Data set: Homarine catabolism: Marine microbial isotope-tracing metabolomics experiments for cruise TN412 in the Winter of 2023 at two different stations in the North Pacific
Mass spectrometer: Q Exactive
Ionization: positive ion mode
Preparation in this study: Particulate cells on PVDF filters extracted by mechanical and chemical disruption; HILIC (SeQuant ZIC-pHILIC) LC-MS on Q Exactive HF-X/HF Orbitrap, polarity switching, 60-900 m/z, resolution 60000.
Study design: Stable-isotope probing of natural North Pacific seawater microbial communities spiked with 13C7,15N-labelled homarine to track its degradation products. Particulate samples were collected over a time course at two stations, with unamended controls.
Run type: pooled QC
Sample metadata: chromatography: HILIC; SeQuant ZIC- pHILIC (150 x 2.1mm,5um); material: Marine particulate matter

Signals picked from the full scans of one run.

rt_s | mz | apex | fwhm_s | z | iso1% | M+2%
761 | 399.145 | 7.4e4 | 16 | - | - | -
761 | 214.006 | 7.4e4 | 13 | - | - | -
761 | 218.150 | 6.7e4 | 14 | - | - | -
761 | 276.167 | 6.4e4 | 10 | - | - | -
761 | 292.063 | 5.9e4 | 11 | - | - | -
761 | 103.052 | 4.8e4 | 9 | - | - | -
761 | 183.161 | 3.7e4 | 63 | - | - | -
761 | 293.027 | 3.2e4 | 9 | - | - | -
761 | 284.197 | 3.0e4 | 28 | - | - | -
762 | 84.012 | 2.1e5 | 221 | - | - | -
762 | 365.106 | 1.7e5 | 16 | 1 | 16 | -
762 | 236.113 | 1.3e5 | 15 | - | - | -
762 | 259.031 | 7.6e4 | 8 | - | - | -
762 | 249.016 | 4.4e4 | 11 | - | - | -
762 | 522.203 | 3.6e4 | 31 | - | - | -
762 | 400.244 | 3.4e4 | 84 | - | - | -
763 | 94.546 | 1.0e5 | 19 | - | - | -
763 | 271.997 | 4.6e4 | 13 | - | - | -
763 | 112.051 | 4.1e4 | 19 | - | - | -
763 | 538.198 | 3.7e4 | 9 | - | - | -
763 | 177.100 | 3.2e4 | 5 | - | - | -
764 | 161.129 | 4.3e4 | 19 | - | - | -
764 | 290.269 | 3.6e4 | 23 | - | - | -
765 | 95.050 | 9.9e4 | 22 | - | - | -
765 | 146.980 | 7.3e4 | 256 | - | - | -
765 | 60.058 | 4.8e4 | 8 | - | - | -
765 | 342.055 | 3.1e4 | 7 | - | - | -
766 | 70.066 | 6.5e4 | 156 | - | - | -
766 | 67.055 | 3.7e4 | 61 | - | - | -
767 | 382.066 | 9.6e4 | 10 | 1 | 25 | -
767 | 319.069 | 6.5e4 | 11 | - | - | -
767 | 128.082 | 3.0e4 | 47 | - | - | -
768 | 341.052 | 2.4e5 | 10 | - | - | -
768 | 341.039 | 1.3e5 | 11 | 1 | 21 | 22
768 | 363.034 | 8.4e4 | 11 | - | - | -
768 | 403.014 | 6.9e4 | 10 | - | - | -
768 | 112.051 | 5.1e4 | 15 | - | - | -
768 | 206.055 | 4.5e4 | 12 | - | - | -
768 | 112.175 | 3.3e4 | 12 | - | - | -
768 | 265.080 | 3.2e4 | 11 | - | - | -
